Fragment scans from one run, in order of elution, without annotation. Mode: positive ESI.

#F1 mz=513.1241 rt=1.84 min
189.0195,99; 231.0293,701; 249.0395,120; 261.0351,101; 279.0388,154; 291.0492,216; 309.0510,93; 321.0480,72; 333.0609,203; 336.1681,77; 336.2059,118; 351.0709,221; 393.0815,999; 423.0901,201

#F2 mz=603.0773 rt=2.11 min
82.9264,53; 82.9316,43; 148.8663,56; 154.1479,49; 282.1131,50; 310.9888,58; 314.2112,49; 336.0959,107; 336.1368,157; 420.3042,49; 547.0876,112; 575.0842,60; 603.0771,999

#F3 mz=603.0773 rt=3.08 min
146.0305,45; 153.0184,69; 193.1278,43; 303.0484,47; 336.1505,126; 336.1834,42; 350.9196,43; 406.0128,40; 421.0584,55; 487.0656,46; 496.5840,40; 547.0861,120; 563.7033,42; 603.0766,999

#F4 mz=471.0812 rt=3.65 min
164.9855,104; 182.9965,259; 201.0071,406; 219.0173,91; 225.0072,93; 243.0172,215; 261.0284,115; 267.0178,65; 309.0280,193; 327.0385,372; 345.0493,167; 351.0386,999; 369.0489,491; 387.0591,104

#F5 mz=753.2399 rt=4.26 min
250.0381,61; 268.0490,353; 286.0599,65; 310.0599,70; 396.0962,999; 414.1068,689; 437.1208,49; 445.0750,99; 607.1815,32; 753.2332,36

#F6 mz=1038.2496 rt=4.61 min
116.0708,420; 137.0234,37; 285.0392,160; 287.0555,37; 303.0498,618; 313.0338,201; 314.0413,161; 315.0496,900; 421.0555,71; 451.0663,71; 587.0856,50; 615.0765,999; 730.1385,110

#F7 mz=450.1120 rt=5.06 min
75.0447,311; 76.0481,49; 85.0290,45; 303.0497,398; 304.0531,999; 318.0690,48

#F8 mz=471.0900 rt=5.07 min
70.0658,114; 82.9140,59; 147.0444,98; 169.0472,235; 177.0551,191; 302.0045,61; 324.0228,85; 325.0316,496; 349.1559,57; 365.2763,78; 425.3442,64; 471.0893,999

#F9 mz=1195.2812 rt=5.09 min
201.0068,193; 309.0276,134; 333.0286,140; 343.0490,139; 347.0439,168; 351.0383,393; 371.0436,297; 389.0540,210; 473.0753,333; 515.0858,999; 533.0962,157; 557.0974,121; 599.1069,125; 617.1240,165

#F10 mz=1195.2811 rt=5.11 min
182.9963,97; 201.0067,167; 309.0281,126; 333.0281,112; 343.0478,112; 347.0436,116; 351.0384,332; 371.0433,308; 389.0543,171; 473.0750,281; 515.0858,999; 533.0972,138; 599.1064,140; 617.1227,154

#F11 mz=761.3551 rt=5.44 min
85.0282,30; 147.0440,510; 218.1175,58; 235.1439,999; 261.1230,102; 336.1986,43; 336.2312,44; 380.2793,37; 381.1801,435; 435.1488,43; 463.3617,36; 746.3265,56

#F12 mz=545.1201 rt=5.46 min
130.0653,34; 156.0807,50; 200.0941,198; 227.0813,44; 244.0840,999; 244.1091,50; 245.0918,102; 273.0394,41; 303.0509,189; 317.0840,81; 336.2173,45; 336.2505,50; 342.0621,37; 442.0924,156

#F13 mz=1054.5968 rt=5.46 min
130.0863,999; 143.8326,31; 232.1173,34; 256.1186,74; 274.1283,391; 292.1389,314; 333.3098,33; 337.0585,34; 1018.5657,40; 1054.5970,360

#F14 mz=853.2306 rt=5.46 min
90.0555,275; 145.0492,45; 163.0597,38; 200.0945,128; 244.0840,999; 245.0915,78; 287.0108,40; 303.0501,41; 407.3684,41; 408.3689,52; 433.1743,45; 442.0925,41; 568.3431,38; 638.3055,43

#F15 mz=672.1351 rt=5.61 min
205.0491,121; 222.0756,255; 303.0492,211; 313.0349,277; 325.0708,195; 328.0575,287; 342.1019,177; 354.0979,190; 355.0805,658; 370.0912,185; 371.1000,219; 372.1079,999; 421.0558,130; 672.1342,903

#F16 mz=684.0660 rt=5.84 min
340.9981,52; 359.0049,111; 377.0175,999; 395.0284,268; 400.0348,61; 643.0397,230; 661.0505,256; 684.0641,41

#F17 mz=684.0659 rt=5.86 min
340.9995,70; 359.0056,113; 377.0177,999; 395.0278,286; 400.0329,46; 643.0378,209; 661.0512,210; 684.0637,31

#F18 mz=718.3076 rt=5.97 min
70.0658,46; 120.0810,47; 146.0599,55; 153.1149,35; 180.1017,43; 181.1095,50; 199.1076,999; 227.1025,365; 311.1382,65; 346.1759,128; 372.1558,51; 537.2339,30

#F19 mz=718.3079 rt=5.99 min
70.0658,39; 120.0809,49; 146.0601,43; 153.1147,34; 180.1018,34; 181.1097,31; 199.1076,999; 227.1025,336; 311.1386,58; 346.1761,143; 372.1546,58

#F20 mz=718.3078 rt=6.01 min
70.0658,36; 120.0808,41; 146.0600,33; 199.1076,999; 227.1025,345; 311.1387,42; 346.1758,178; 372.1550,61; 537.2321,30

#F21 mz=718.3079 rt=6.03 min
70.0659,30; 82.9149,33; 120.0813,37; 180.1027,30; 199.1076,999; 227.1021,360; 286.0049,30; 311.1400,40; 336.2537,40; 336.2859,40; 346.1760,181; 372.1556,46; 457.8690,30; 669.6491,35

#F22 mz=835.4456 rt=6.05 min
64.9578,44; 69.0135,42; 160.9808,44; 171.8840,42; 177.1627,48; 244.9319,46; 299.0729,60; 343.0601,84; 361.0731,414; 411.9977,56; 453.1282,53; 508.4352,54; 575.5021,333; 835.4419,999

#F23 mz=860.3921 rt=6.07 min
70.0660,46; 182.1171,39; 194.1168,40; 195.1253,50; 213.1233,999; 241.1182,442; 260.0915,41; 277.1556,49; 290.1020,48; 326.1228,60; 360.1913,312; 386.1704,98; 517.2650,152; 683.7392,30

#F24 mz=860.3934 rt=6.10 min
70.0659,48; 144.0655,140; 184.0600,48; 202.0701,50; 213.1229,999; 241.1180,349; 260.0914,63; 290.1014,56; 326.1230,64; 360.1923,297; 386.1718,55; 394.9663,45; 406.1866,44; 517.2653,147

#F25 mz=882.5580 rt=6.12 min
74.9594,56; 167.8030,63; 184.1923,64; 184.9777,66; 203.0556,94; 221.2534,66; 240.1899,68; 253.0679,82; 336.2666,117; 650.9662,95; 670.4741,112; 746.3063,101; 812.8596,77; 882.5596,999

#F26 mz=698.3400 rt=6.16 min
70.0658,103; 120.0810,36; 146.0597,35; 167.1301,34; 194.1172,47; 195.1251,48; 213.1233,999; 241.1182,378; 243.1122,36; 277.1542,45; 360.1917,97

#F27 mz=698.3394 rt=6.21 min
70.0658,49; 146.0601,32; 167.1301,33; 195.1255,49; 213.1232,999; 241.1181,359; 277.1547,43; 360.1915,120; 386.1713,48

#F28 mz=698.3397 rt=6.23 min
70.0657,42; 167.1304,35; 213.1231,999; 241.1180,318; 360.1914,164; 386.1706,60; 517.2653,34

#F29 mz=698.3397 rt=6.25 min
70.0658,42; 167.1304,36; 213.1232,999; 241.1181,324; 360.1916,167; 386.1708,59

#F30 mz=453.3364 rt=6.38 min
95.0858,93; 121.1014,61; 135.1168,61; 189.1643,133; 191.1797,162; 201.1642,96; 203.1783,87; 233.1532,71; 245.1538,68; 335.0283,105; 433.2004,79; 435.3264,358; 442.2042,89; 453.3413,999

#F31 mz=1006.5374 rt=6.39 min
156.0650,141; 184.0605,682; 202.0708,999; 230.2541,59; 244.0808,498; 341.8839,71; 378.9445,64; 439.2203,65; 649.8933,70; 956.1144,67

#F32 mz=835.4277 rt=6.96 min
73.1027,50; 143.8857,67; 306.3059,73; 377.0477,548; 575.5046,197; 670.4230,71; 746.3013,100; 835.4238,999

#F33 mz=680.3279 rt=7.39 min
70.0659,46; 86.0970,321; 182.0804,48; 213.1231,999; 241.1180,218; 275.1391,187; 282.1135,157; 295.1656,91; 321.1420,47; 360.1918,86; 386.1707,452; 443.2645,100; 471.2589,134; 499.2541,96

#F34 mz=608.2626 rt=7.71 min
448.2253,60; 452.2209,62; 475.2126,230; 477.2268,75; 492.2520,58; 502.2353,72; 503.2445,359; 521.2600,193; 535.2327,69; 536.2415,193; 548.2412,551; 549.2493,999; 591.2587,62; 608.2618,926

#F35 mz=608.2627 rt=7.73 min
448.2244,63; 452.2214,66; 475.2123,207; 477.2281,89; 492.2525,63; 502.2362,62; 503.2445,318; 521.2603,182; 535.2332,63; 536.2413,199; 548.2412,542; 549.2491,999; 591.2579,45; 608.2612,946

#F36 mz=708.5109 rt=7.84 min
439.2025,154; 495.2657,911; 551.3284,999; 607.3909,925; 663.4531,594

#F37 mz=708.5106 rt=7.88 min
439.2034,130; 495.2657,984; 551.3282,999; 607.3907,920; 663.4530,635

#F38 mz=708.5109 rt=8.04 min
439.2021,128; 495.2657,918; 551.3286,999; 607.3908,940; 663.4530,630

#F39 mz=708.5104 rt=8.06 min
439.2032,120; 495.2656,940; 551.3282,999; 607.3907,925; 663.4528,616

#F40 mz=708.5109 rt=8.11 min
439.2025,118; 495.2656,927; 551.3283,999; 607.3909,909; 663.4528,669

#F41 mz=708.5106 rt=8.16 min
439.2036,106; 495.2657,903; 551.3284,999; 607.3909,855; 663.4529,556

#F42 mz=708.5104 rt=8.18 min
439.2036,124; 495.2655,924; 551.3282,999; 607.3907,938; 663.4528,615

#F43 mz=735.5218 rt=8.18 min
59.0499,44; 131.1066,56; 177.0882,761; 184.0733,96; 193.1195,701; 207.0987,221; 223.1300,999; 239.1612,69; 253.1404,288; 267.1564,31; 269.1718,177

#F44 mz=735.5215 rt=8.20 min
59.0499,45; 131.1068,55; 177.0882,805; 184.0732,71; 193.1196,736; 207.0988,236; 223.1300,999; 239.1611,59; 253.1405,240; 267.1558,32; 269.1718,160

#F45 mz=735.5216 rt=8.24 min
59.0500,39; 131.1068,55; 177.0883,738; 184.0734,152; 193.1197,712; 207.0989,220; 209.1505,34; 223.1301,999; 239.1609,57; 253.1406,181; 269.1718,107

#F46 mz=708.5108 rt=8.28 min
439.2021,116; 495.2656,962; 528.4203,32; 551.3282,999; 607.3906,960; 663.4532,589

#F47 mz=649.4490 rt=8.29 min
59.0499,40; 131.1068,59; 177.0882,905; 193.1195,351; 207.0988,478; 223.1300,999; 253.1405,628; 269.1716,92; 283.1515,41; 299.1824,100; 369.2252,50

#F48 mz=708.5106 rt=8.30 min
439.2031,133; 495.2657,912; 551.3282,999; 607.3907,915; 663.4531,606

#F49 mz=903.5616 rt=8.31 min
503.2443,156; 521.2560,103; 537.2497,307; 538.2578,350; 547.2330,100; 565.2443,441; 581.2771,119; 591.2584,92; 606.2444,114; 607.2546,456; 624.2567,245; 625.2650,999; 885.5500,296; 903.5587,629

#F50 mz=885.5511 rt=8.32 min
547.2335,535; 579.2598,53; 593.2763,40; 606.2466,122; 607.2543,999; 857.5564,77; 885.5490,753

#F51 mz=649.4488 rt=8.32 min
59.0498,42; 131.1066,65; 177.0882,935; 193.1195,378; 207.0988,567; 223.1300,999; 253.1404,586; 269.1718,82; 283.1516,40; 299.1827,80; 369.2236,51

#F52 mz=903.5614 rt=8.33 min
503.2440,156; 521.2572,100; 537.2494,313; 538.2577,353; 547.2351,137; 565.2440,437; 581.2776,124; 591.2623,89; 606.2454,135; 607.2543,439; 624.2557,235; 625.2650,999; 885.5518,289; 903.5585,674

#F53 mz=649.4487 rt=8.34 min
131.1065,43; 177.0882,999; 193.1196,408; 207.0987,599; 223.1300,957; 253.1405,550; 269.1717,48; 283.1512,36; 299.1834,72; 369.2250,65; 608.4182,31

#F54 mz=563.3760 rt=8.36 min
131.1066,46; 177.0882,999; 193.1195,121; 207.0987,951; 223.1300,489; 253.1405,695; 283.1510,224; 299.1824,54; 329.1928,192; 369.2242,43

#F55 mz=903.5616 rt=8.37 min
503.2441,168; 521.2565,69; 537.2481,302; 538.2571,373; 547.2339,92; 565.2444,428; 581.2777,105; 591.2596,87; 606.2464,111; 607.2552,437; 624.2544,244; 625.2645,999; 885.5517,260; 903.5521,593

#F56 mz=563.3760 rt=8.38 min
131.1067,47; 177.0882,940; 193.1196,128; 207.0987,999; 223.1300,561; 253.1405,799; 283.1512,252; 299.1828,54; 329.1928,164; 369.2244,52

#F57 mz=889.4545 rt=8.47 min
313.2742,121; 314.9566,67; 335.1664,999; 337.2751,62; 353.1787,73; 376.1931,88; 465.1720,61; 471.1589,477; 489.1693,56; 575.5034,210; 592.2696,62; 593.2643,45; 647.4327,74; 727.3934,65

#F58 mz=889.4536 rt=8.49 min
313.2733,107; 314.9552,55; 335.1664,999; 337.2731,53; 353.1765,85; 376.1939,82; 391.1916,41; 415.1322,41; 465.1697,54; 471.1591,430; 489.1677,56; 575.5030,242; 647.4324,50; 727.3979,71

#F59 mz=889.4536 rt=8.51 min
313.2735,139; 314.9547,52; 335.1664,999; 337.2727,56; 353.1769,76; 376.1945,77; 391.1898,34; 465.1699,58; 471.1591,477; 489.1684,55; 575.5034,260; 647.4352,97; 727.4022,69; 747.5189,41

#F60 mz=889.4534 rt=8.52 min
313.2712,121; 334.9617,46; 335.1663,999; 336.3173,55; 336.3574,67; 337.2731,58; 353.1761,83; 376.1948,69; 465.1732,47; 471.1588,470; 489.1727,39; 575.5016,192; 647.4349,73; 727.3995,59

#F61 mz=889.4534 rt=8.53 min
313.2762,83; 314.9544,65; 335.1666,999; 337.2738,65; 353.1767,113; 376.1925,95; 415.1327,53; 471.1593,569; 489.1685,81; 575.5019,233; 647.4315,125; 727.4012,109; 747.5756,48; 873.3098,47

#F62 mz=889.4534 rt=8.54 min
80.0775,46; 234.1364,53; 313.2737,148; 335.1662,999; 336.3137,178; 376.1941,94; 398.8635,51; 465.1692,64; 471.1591,420; 483.1836,64; 489.1745,82; 575.5039,178; 647.4347,88; 727.4022,81

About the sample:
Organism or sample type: Styphnolobium japonicum
Instrument: Orbitrap Fusion
Setting: botanical garden, adult live plants
Dataset: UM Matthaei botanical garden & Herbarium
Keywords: Plant peptides
